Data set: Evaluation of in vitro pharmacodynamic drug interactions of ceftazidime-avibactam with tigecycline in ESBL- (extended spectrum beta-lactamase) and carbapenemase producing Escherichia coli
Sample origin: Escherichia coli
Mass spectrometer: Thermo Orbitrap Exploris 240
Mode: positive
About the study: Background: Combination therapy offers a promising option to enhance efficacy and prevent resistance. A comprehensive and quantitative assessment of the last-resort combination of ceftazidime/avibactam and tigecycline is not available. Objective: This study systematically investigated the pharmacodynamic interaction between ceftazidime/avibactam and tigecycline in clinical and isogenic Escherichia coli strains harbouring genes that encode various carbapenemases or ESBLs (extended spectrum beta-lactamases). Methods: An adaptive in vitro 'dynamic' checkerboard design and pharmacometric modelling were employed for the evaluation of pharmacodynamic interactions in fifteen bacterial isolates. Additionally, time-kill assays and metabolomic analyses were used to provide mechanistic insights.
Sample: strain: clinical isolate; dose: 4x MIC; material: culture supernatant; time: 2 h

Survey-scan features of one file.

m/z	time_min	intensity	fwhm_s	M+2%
128.0704	3.13	7.3e5	32	-
229.1595	3.14	3.0e6	8	-
229.1635	3.14	1.2e6	6	-
556.3334	3.14	1.1e6	16	-
132.1017	3.16	5.3e6	17	-
342.2133	3.16	1.2e6	12	-
227.1252	3.16	6.2e5	9	-
429.2816	3.17	1.1e6	14	-
90.0548	3.19	2.0e6	113	-
84.0806	3.22	1.0e6	22	-
106.0497	3.22	7.8e5	6	-
229.1472	3.23	1.3e6	22	-
487.3121	3.23	1.1e6	20	-
425.2755	3.23	5.6e5	18	-
104.0527	3.25	1.2e6	8	-
60.0443	3.26	1.1e6	53	-
619.3439	3.28	9.6e5	16	-
629.4223	3.28	7.3e5	19	-
231.1621	3.29	1.6e6	30	-
185.1283	3.29	1.1e6	23	-
557.3733	3.29	1.0e6	14	-
313.1543	3.29	9.5e5	10	-
590.3545	3.29	6.2e5	14	-
249.0901	3.33	9.2e5	18	-
655.4380	3.33	5.6e5	13	-
556.3697	3.34	3.0e6	17	-
227.1752	3.34	1.0e6	19	-
266.0437	3.34	7.7e5	8	-
305.1491	3.36	1.6e6	15	-
186.0871	3.37	3.6e6	8	-
346.2333	3.37	1.7e6	23	-
413.2755	3.41	2.7e6	27	-
231.1620	3.41	2.5e6	8	-
726.3690	3.41	1.3e6	9	-
417.2163	3.41	9.7e5	21	-
724.3534	3.41	7.0e5	9	-
213.1596	3.44	2.6e6	38	-
445.3017	3.44	1.0e6	16	-
584.3216	3.44	5.7e5	17	-
297.1264	3.45	5.6e6	16	6
643.4379	3.45	2.4e6	19	-
414.2789	3.45	7.5e5	18	-
459.2597	3.48	2.9e6	53	-
259.1651	3.51	9.2e5	19	-
619.4742	3.51	6.4e5	8	-
104.1047	3.53	1.4e6	13	-
435.3539	3.53	7.0e5	7	-
316.2099	3.53	6.3e5	7	-
631.4379	3.55	6.5e6	15	-
437.3694	3.55	3.4e6	7	-
534.4218	3.55	1.0e6	8	-
207.2065	3.55	8.7e5	7	-
133.0316	3.55	6.2e5	13	-
171.1490	3.56	3.9e6	19	-
302.2072	3.56	2.1e6	17	-
317.2199	3.56	1.0e6	11	-
460.2632	3.56	8.5e5	49	-
364.1864	3.56	6.2e5	12	-
550.3340	3.58	3.1e6	17	-
578.3543	3.58	1.6e6	44	-
121.0646	3.58	1.6e6	8	-
120.0806	3.58	1.4e6	7	-
557.4014	3.58	1.4e6	24	-
245.1281	3.58	1.0e6	12	-
653.4200	3.58	9.6e5	15	-
281.0986	3.58	8.2e5	13	-
339.2080	3.59	5.8e5	20	-
318.2295	3.61	1.2e6	13	-
229.0973	3.61	1.1e6	11	-
542.3907	3.61	8.7e5	8	-
570.3025	3.61	7.3e5	10	-
532.3698	3.62	1.3e6	18	-
219.1490	3.62	1.2e6	15	-
87.0996	3.62	8.0e5	25	-
138.0912	3.62	5.3e5	11	-
399.2599	3.64	4.1e6	20	5
566.3542	3.64	3.0e6	13	-
651.4065	3.64	2.2e6	12	-
564.3385	3.64	1.9e6	15	-
231.1820	3.64	1.0e6	11	-
270.1812	3.64	1.0e6	10	-
231.1539	3.64	8.3e5	27	-
338.2045	3.65	1.9e6	22	-
354.1787	3.65	1.6e6	17	-
497.2423	3.65	1.2e6	15	-
231.2629	3.65	6.1e5	20	-
247.1438	3.67	2.1e6	15	-
585.4073	3.67	1.0e6	9	-
228.4182	3.67	8.6e5	6	-
461.3329	3.67	7.5e5	12	-
185.1647	3.68	4.1e6	32	-
72.0794	3.68	3.3e6	19	-
238.1375	3.68	1.7e6	23	-
270.2018	3.68	1.5e6	11	-
482.2967	3.68	1.2e6	23	-
492.2894	3.70	1.6e6	21	-
567.3576	3.70	1.1e6	13	-
106.0497	3.70	9.4e5	88	-
358.1734	3.70	9.2e5	13	-
271.1893	3.71	3.5e6	11	-
120.0806	3.71	1.5e6	8	-
231.1627	3.73	6.1e6	20	-
229.1474	3.73	1.1e6	15	-
228.4163	3.73	9.8e5	13	-
279.1334	3.73	8.0e5	20	-
548.3648	3.73	7.9e5	32	-
760.4697	3.73	6.2e5	18	-
231.1760	3.75	5.9e6	23	-
233.1770	3.75	3.9e6	22	-
112.0868	3.75	3.3e6	9	-
211.1440	3.75	1.9e6	58	-
231.1823	3.75	1.1e6	14	-
342.2495	3.75	9.1e5	14	-
232.1672	3.76	5.7e6	25	-
231.2190	3.76	1.6e6	12	-
236.1157	3.76	1.0e6	33	-
200.1279	3.76	9.8e5	15	-
231.1855	3.76	8.7e5	16	-
522.3371	3.76	7.2e5	8	-
723.3911	3.78	1.3e6	18	24
231.1509	3.78	5.8e5	18	-
231.1211	3.79	1.7e6	10	-
87.0996	3.79	1.3e6	7	-
231.1900	3.79	6.6e5	13	-
560.3283	3.79	6.5e5	20	-
494.2322	3.79	6.0e5	18	-
273.1442	3.79	5.8e5	20	-
556.3333	3.79	5.6e5	16	-
491.2858	3.81	6.5e6	19	-
461.2424	3.81	3.7e6	20	-
779.5122	3.81	8.5e5	6	-
385.2442	3.82	3.3e6	17	-
493.2287	3.84	1.7e6	20	-
120.0806	3.84	1.5e6	7	-
86.0947	3.84	1.1e6	36	-
562.3803	3.84	7.7e5	16	-
639.4191	3.85	1.0e6	10	-
259.1286	3.87	6.9e5	16	-
352.1629	3.87	6.9e5	12	-
209.1283	3.87	6.2e5	12	-
429.2704	3.87	5.4e5	40	-
221.0919	3.88	4.5e6	18	-
542.3541	3.88	1.5e6	18	-
627.4065	3.88	1.4e6	11	-
271.1762	3.92	1.2e6	17	-
160.1330	3.93	2.6e6	20	-
131.1177	3.95	2.2e6	16	-
104.0705	3.95	9.2e5	38	-
221.1032	3.95	7.0e5	21	-
548.2838	3.96	8.5e5	29	-
229.1466	3.98	2.4e6	5	-
426.2019	3.98	1.6e6	24	-
380.2176	3.98	6.3e5	15	-
60.0443	3.99	9.4e5	32	-
532.3097	4.02	1.2e6	28	-
639.4049	4.02	5.7e5	19	-
442.2655	4.04	1.3e6	19	-
738.4747	4.07	2.7e6	17	13
265.1448	4.07	6.1e5	10	-
348.1950	4.09	1.4e6	14	-
576.3413	4.09	1.1e6	11	-
70.0650	4.10	6.2e6	5	-
120.0806	4.10	3.5e6	15	-
340.1693	4.10	6.3e5	17	-
454.2655	4.12	6.9e5	17	-
392.1924	4.13	6.2e5	9	-
497.2343	4.15	5.6e5	8	-
229.1465	4.16	6.1e6	12	-
70.0637	4.16	4.4e6	16	-
339.1659	4.16	2.9e6	19	-
751.5062	4.18	1.7e6	9	-
244.1925	4.18	5.3e5	11	-
295.1760	4.19	2.5e6	19	-
431.2291	4.19	6.1e5	12	-
72.0806	4.21	3.7e6	5	-
229.2002	4.21	2.3e6	5	-
636.4153	4.21	1.5e6	15	-
229.1380	4.21	1.3e6	13	-
242.1942	4.21	6.0e5	10	-
554.3539	4.24	8.6e5	19	-
416.2152	4.25	1.3e6	15	-
656.3646	4.25	1.0e6	14	-
229.1185	4.25	5.7e5	25	-
635.4117	4.27	4.2e6	16	-
540.3218	4.27	1.9e6	21	-
229.1684	4.27	1.7e6	12	-
583.3918	4.27	1.4e6	6	-
432.1891	4.27	1.0e6	15	-
396.2393	4.27	5.7e5	14	-
229.1640	4.28	4.6e6	19	-
229.1051	4.28	2.9e6	9	-
72.0806	4.28	2.5e6	18	-
229.1357	4.28	1.2e6	15	-
578.3208	4.28	1.0e6	24	-
467.2972	4.28	1.0e6	6	-
229.0615	4.28	9.0e5	28	-
669.3957	4.28	8.8e5	9	-
229.1120	4.28	7.7e5	12	-
787.4586	4.28	6.6e5	8	-
120.0806	4.30	5.4e6	12	-
